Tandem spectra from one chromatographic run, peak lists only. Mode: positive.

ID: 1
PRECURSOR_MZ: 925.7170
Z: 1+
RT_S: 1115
60.0809: 0.04
90.9761: 0.09
121.0502: 0.13
324.9985: 0.02
339.3300: 0.08
398.9983: 0.02
503.4442: 0.02
567.7947: 0.03
581.3253: 0.04
603.5143: 0.02
665.5021: 0.02
695.6099: 0.02
781.6771: 0.07
796.6808: 0.04
838.6806: 0.04
858.6377: 0.01
867.6340: 0.02
882.8175: 0.02
908.4373: 0.09
908.5275: 0.04
909.8195: 0.06
925.7235: 1.00

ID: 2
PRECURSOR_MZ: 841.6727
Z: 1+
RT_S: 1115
147.9802: 0.05
149.1315: 0.14
155.0065: 0.03
156.9528: 0.18
184.0724: 0.23
200.9517: 0.03
288.9274: 0.01
308.0174: 0.01
308.9522: 0.02
558.2240: 0.01
573.7298: 0.05
630.5786: 0.02
678.6903: 0.08
699.7245: 0.01
712.4075: 0.03
713.5821: 0.03
732.1035: 0.01
752.9600: 0.03
781.5484: 0.03
783.6401: 0.03
808.9783: 0.02
841.6685: 1.00

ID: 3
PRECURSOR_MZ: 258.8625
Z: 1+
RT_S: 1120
67.9349: 0.11
72.9369: 0.18
83.9475: 0.15
84.9363: 0.17
84.9598: 0.28
112.9307: 0.14
119.0848: 0.08
120.8839: 0.10
124.8770: 0.13
124.9532: 0.13
136.8706: 0.13
137.0087: 0.13
164.8714: 0.50
165.8831: 0.08
168.8677: 0.41
169.9514: 0.15
180.8693: 0.22
184.8625: 1.00
185.8604: 0.42
189.8680: 0.10
194.8612: 0.13
214.0162: 0.15

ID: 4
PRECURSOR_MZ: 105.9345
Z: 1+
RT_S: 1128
45.9801: 0.11
55.9346: 0.27
56.0629: 0.01
62.9822: 0.04
64.9781: 1.00
71.9288: 0.01
72.9373: 0.05
77.9706: 0.02
89.9385: 0.01
92.9848: 0.01

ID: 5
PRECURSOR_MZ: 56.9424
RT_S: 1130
41.0385: 0.03
42.0204: 0.03
56.9416: 1.00

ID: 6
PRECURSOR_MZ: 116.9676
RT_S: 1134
44.9921: 0.01
55.9347: 0.04
56.9349: 0.02
56.9404: 0.02
59.0072: 0.01
59.9308: 0.04
67.9353: 0.03
71.9294: 1.00
72.9372: 0.73
72.9864: 0.02
75.9254: 0.04
84.9377: 0.06
88.9320: 0.28

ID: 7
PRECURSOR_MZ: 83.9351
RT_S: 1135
51.9395: 0.43
54.9380: 0.49
55.9458: 1.00
56.9429: 0.36
57.9340: 0.02
67.9318: 0.08
71.9275: 0.08

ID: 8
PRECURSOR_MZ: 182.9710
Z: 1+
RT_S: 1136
51.9404: 0.27
52.9478: 0.16
56.9345: 0.05
93.9734: 1.00
96.9376: 0.74
97.9447: 0.88
97.9662: 0.13
101.1255: 0.07
106.9513: 0.36
118.9157: 0.37
124.9596: 0.22
126.9533: 0.09
127.0750: 0.16
132.9021: 0.11
133.9070: 0.06
134.9092: 0.38
134.9489: 0.24
137.9612: 0.13
138.9124: 0.66
141.9352: 0.20
141.9568: 0.21
162.9083: 0.51

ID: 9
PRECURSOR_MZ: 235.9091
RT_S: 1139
55.9335: 0.45
58.9594: 0.09
84.9595: 1.00
87.9399: 0.13
93.0522: 0.14
113.8691: 0.33
113.9067: 0.34
127.8630: 0.22
140.0070: 0.15
141.9013: 0.27
159.8931: 0.60
160.8566: 0.22
160.8972: 0.20
161.8998: 0.23
176.8957: 0.33
188.8494: 0.19
190.8356: 0.18
192.8551: 0.10
192.9408: 0.19
203.8900: 0.15
204.8302: 0.11
217.9376: 0.11

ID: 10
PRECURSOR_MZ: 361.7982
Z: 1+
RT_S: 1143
84.9573: 0.16
130.0890: 0.22
199.8692: 0.19
213.9475: 0.24
224.8033: 0.22
227.8051: 0.22
242.7948: 0.22
244.8045: 0.26
245.9314: 0.27
255.7690: 0.23
257.9340: 0.18
267.8079: 0.21
267.8518: 0.18
271.7975: 0.34
272.8071: 0.21
273.8162: 0.13
285.7901: 0.22
288.7867: 0.28
301.3223: 0.23
316.7939: 1.00
329.8438: 0.22
333.7471: 0.25

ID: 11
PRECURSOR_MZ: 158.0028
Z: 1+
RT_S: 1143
44.9912: 0.19
46.0291: 0.11
49.9450: 0.17
51.9400: 0.21
53.9470: 0.06
55.9358: 0.14
57.0703: 0.19
57.9356: 0.14
67.9363: 0.05
72.9873: 1.00
73.0198: 0.02
84.9347: 0.11
94.9426: 0.02
96.9374: 0.18
98.9610: 0.20
111.9677: 0.12
116.9487: 0.08
116.9762: 0.32
125.8876: 0.01
129.9099: 0.05

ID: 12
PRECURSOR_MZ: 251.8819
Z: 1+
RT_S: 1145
55.9347: 0.29
56.9418: 0.31
72.9362: 0.25
96.9611: 0.15
97.9689: 0.39
101.9385: 0.43
104.1045: 0.20
131.8802: 1.00
143.8570: 0.21
157.8753: 0.52
162.9053: 0.24
166.9204: 0.37
169.9172: 0.16
174.9694: 0.18
175.8658: 0.36
175.9711: 0.17
176.8725: 0.65
201.8621: 0.52
205.8539: 0.19
205.9134: 0.29
210.9065: 0.67
220.8661: 0.35

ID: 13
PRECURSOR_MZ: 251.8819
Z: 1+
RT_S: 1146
55.9346: 1.00
85.9441: 0.46
97.9667: 0.23
100.9312: 0.24
101.9398: 0.70
113.8844: 0.21
121.0490: 0.37
129.8806: 0.28
131.8792: 0.52
157.8732: 0.57
159.8759: 0.23
161.8856: 0.21
161.9169: 0.23
162.9068: 0.26
164.9049: 0.24
166.9185: 0.43
176.8716: 0.38
189.9209: 0.41
201.8631: 0.34
207.8418: 0.21
208.9092: 0.44
220.8602: 0.63

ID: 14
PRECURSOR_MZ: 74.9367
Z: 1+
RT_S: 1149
44.0500: 0.09
44.9646: 0.05
44.9920: 0.10
45.0571: 0.04
45.9798: 0.09
46.0657: 0.12
46.9880: 1.00
48.1389: 0.02
49.9880: 0.12
55.9351: 0.52
56.9420: 0.32
57.9334: 0.17
74.9362: 0.19

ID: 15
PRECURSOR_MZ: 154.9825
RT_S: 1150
51.9395: 0.03
54.9476: 0.11
67.9355: 0.11
71.0132: 0.05
72.9374: 1.00
85.9326: 0.12
94.9396: 0.01
95.0951: 0.02
98.9331: 0.04
106.9535: 0.94
113.9632: 0.11
124.9654: 0.17

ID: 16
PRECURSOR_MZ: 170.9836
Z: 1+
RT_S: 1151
52.9474: 0.21
55.9345: 0.11
56.9645: 0.24
68.9335: 0.10
69.0718: 0.10
70.9412: 0.38
72.9408: 0.10
79.9510: 0.13
81.9313: 0.13
93.9736: 0.31
94.9713: 0.18
96.9377: 0.45
97.9366: 1.00
99.9420: 0.11
110.9117: 0.10
110.9723: 0.15
120.9530: 0.39
122.9694: 0.17
125.1071: 0.14
125.8939: 0.11
126.8757: 0.16
126.9433: 0.19

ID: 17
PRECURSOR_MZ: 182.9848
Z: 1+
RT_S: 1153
49.9451: 0.02
51.9396: 0.14
55.9339: 0.08
56.9371: 0.13
62.9818: 0.08
85.9448: 0.15
92.9651: 0.13
93.9730: 0.12
96.9374: 1.00
97.9463: 0.60
97.9678: 0.17
106.9552: 0.46
109.9698: 0.14
123.9674: 0.07
124.9624: 0.04
134.9152: 0.02
136.9861: 0.08
137.0067: 0.02
137.9127: 0.04
137.9629: 0.14
138.9121: 0.09
141.9344: 0.34

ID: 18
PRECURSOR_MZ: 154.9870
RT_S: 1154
54.9464: 0.18
56.9341: 0.12
69.9413: 0.05
70.9487: 0.02
72.9371: 0.13
81.9358: 0.13
85.9223: 0.03
85.9444: 0.15
92.9422: 0.23
93.0671: 0.06
94.9404: 0.20
106.9543: 1.00
124.9653: 0.92
126.9130: 0.17

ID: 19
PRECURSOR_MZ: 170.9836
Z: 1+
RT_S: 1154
52.9475: 0.24
53.9475: 0.30
68.9336: 0.15
72.9372: 0.89
78.9515: 0.17
79.9487: 0.18
88.9332: 0.33
93.9729: 0.55
94.9741: 0.39
95.9553: 0.19
96.9386: 0.25
96.9551: 0.28
97.9371: 1.00
97.9553: 0.21
111.9665: 0.14
114.9350: 0.26
114.9678: 0.30
120.9504: 0.21
124.9677: 0.33
126.8772: 0.42
126.9573: 0.19
127.8740: 0.15

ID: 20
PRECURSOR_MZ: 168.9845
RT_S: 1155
51.9406: 1.00
55.9343: 0.08
70.9410: 0.32
78.9517: 0.37
84.9375: 0.19
84.9572: 0.19
86.9385: 0.11
90.9596: 0.10
92.9648: 0.41
95.0826: 0.15
96.0069: 0.16
96.9368: 0.98
97.9445: 0.05
108.9683: 0.10
110.9336: 0.12
122.9479: 0.84
123.1278: 0.12
123.9506: 0.24
124.9554: 0.08
127.9390: 0.05
140.8936: 0.08
152.0663: 0.11

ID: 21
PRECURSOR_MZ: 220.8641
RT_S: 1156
55.9345: 0.11
56.9414: 0.27
84.9596: 0.11
95.0850: 0.13
97.9311: 0.07
97.9662: 0.07
100.9273: 0.31
100.9689: 0.11
114.8778: 0.16
121.0500: 0.84
130.8684: 1.00
132.8834: 0.23
144.8653: 0.10
149.9143: 0.07
149.9853: 0.11
158.8630: 0.10
160.9120: 0.18
171.8894: 0.19
174.9683: 0.35
176.9845: 0.17
179.9576: 0.17
188.9028: 0.14

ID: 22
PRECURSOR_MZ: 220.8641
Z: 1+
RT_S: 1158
56.9418: 0.48
100.9255: 0.13
100.9678: 0.31
112.9749: 0.15
114.8760: 0.16
121.0493: 0.28
127.8610: 0.11
130.8708: 1.00
132.8833: 0.24
132.8997: 0.09
136.0136: 0.07
144.9150: 0.48
145.8573: 0.09
146.8597: 0.26
147.9151: 0.16
172.8577: 0.21
174.8599: 0.07
174.9693: 0.26
176.8724: 0.12
176.9855: 0.34
180.0037: 0.10
202.9264: 0.16

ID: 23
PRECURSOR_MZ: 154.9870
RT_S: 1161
50.9540: 0.05
51.9386: 0.06
55.9344: 0.02
56.9401: 0.02
66.9379: 0.03
67.9351: 0.02
69.9419: 0.09
72.9372: 1.00
81.0660: 0.02
82.9375: 0.04
85.9441: 0.05
92.9652: 0.06
98.9348: 0.07
106.9529: 0.28
113.9631: 0.16
124.9627: 0.10

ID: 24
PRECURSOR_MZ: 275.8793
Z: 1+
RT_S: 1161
55.9341: 0.36
144.8646: 1.00
144.9175: 0.46
170.8650: 0.35
171.8724: 0.53
199.8035: 0.45
199.8313: 0.05
200.7960: 0.18
200.8715: 0.41
202.9947: 0.12
208.8370: 0.17
211.7889: 0.47
215.7866: 0.59
216.7932: 0.25
219.8193: 0.18
220.1955: 0.27
228.7972: 0.17
234.9881: 0.09
259.7798: 0.16
259.8912: 0.15
271.7398: 0.62

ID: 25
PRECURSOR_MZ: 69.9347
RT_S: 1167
41.0396: 0.08
42.0339: 1.00
43.0537: 0.22
53.9397: 0.96
55.9341: 0.41
55.9549: 0.17
69.9335: 0.67

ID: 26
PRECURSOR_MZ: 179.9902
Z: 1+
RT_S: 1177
53.9390: 0.11
55.9339: 0.09
60.9868: 0.23
68.0477: 0.20
69.9323: 0.02
78.9836: 0.11
93.9358: 0.19
98.9598: 0.05
120.9528: 1.00
121.9565: 0.04
129.8665: 0.34
138.9637: 0.41
139.0417: 0.03
148.9090: 0.59
151.9073: 0.21

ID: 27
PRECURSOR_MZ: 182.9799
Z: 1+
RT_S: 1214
51.9411: 0.50
55.9350: 0.08
56.9340: 0.21
69.9522: 0.17
92.9675: 0.25
93.9743: 0.81
96.9368: 0.50
97.9456: 0.90
97.9658: 0.24
100.9559: 0.29
106.9576: 0.23
119.9644: 0.12
120.9542: 0.37
123.9467: 0.06
124.9398: 0.37
132.9025: 1.00
133.9118: 0.18
134.9145: 0.23
137.9632: 0.43
138.9117: 0.23
140.9612: 0.24
152.9549: 0.05

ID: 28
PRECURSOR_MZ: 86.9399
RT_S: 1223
40.9691: 0.05
42.9659: 0.11
44.0090: 0.12
44.0577: 0.09
53.9394: 0.09
55.9350: 0.23
55.9874: 0.07
56.9428: 0.55
56.9688: 0.02
69.0672: 0.13
69.9337: 1.00
70.9426: 0.77
70.9727: 0.02
71.0126: 0.01

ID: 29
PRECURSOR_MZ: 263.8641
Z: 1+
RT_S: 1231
55.9349: 0.36
72.9378: 0.21
103.9556: 0.17
111.8689: 0.17
112.8698: 0.08
128.8705: 0.13
129.8800: 1.00
130.8758: 0.12
143.8562: 0.03
145.8704: 0.07
151.9245: 0.12
156.8634: 0.05
157.8978: 0.20
173.8657: 0.29
181.9300: 0.13
201.8840: 0.37
201.9412: 0.01
203.8234: 0.27
209.8723: 0.08
217.8581: 0.16
218.1930: 0.02
218.8293: 0.19

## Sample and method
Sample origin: Homo sapiens
Instrument: 6545 Q-TOF LC/MS
Run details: method: reversed-phase LC; dose: 5 uL injection
Study: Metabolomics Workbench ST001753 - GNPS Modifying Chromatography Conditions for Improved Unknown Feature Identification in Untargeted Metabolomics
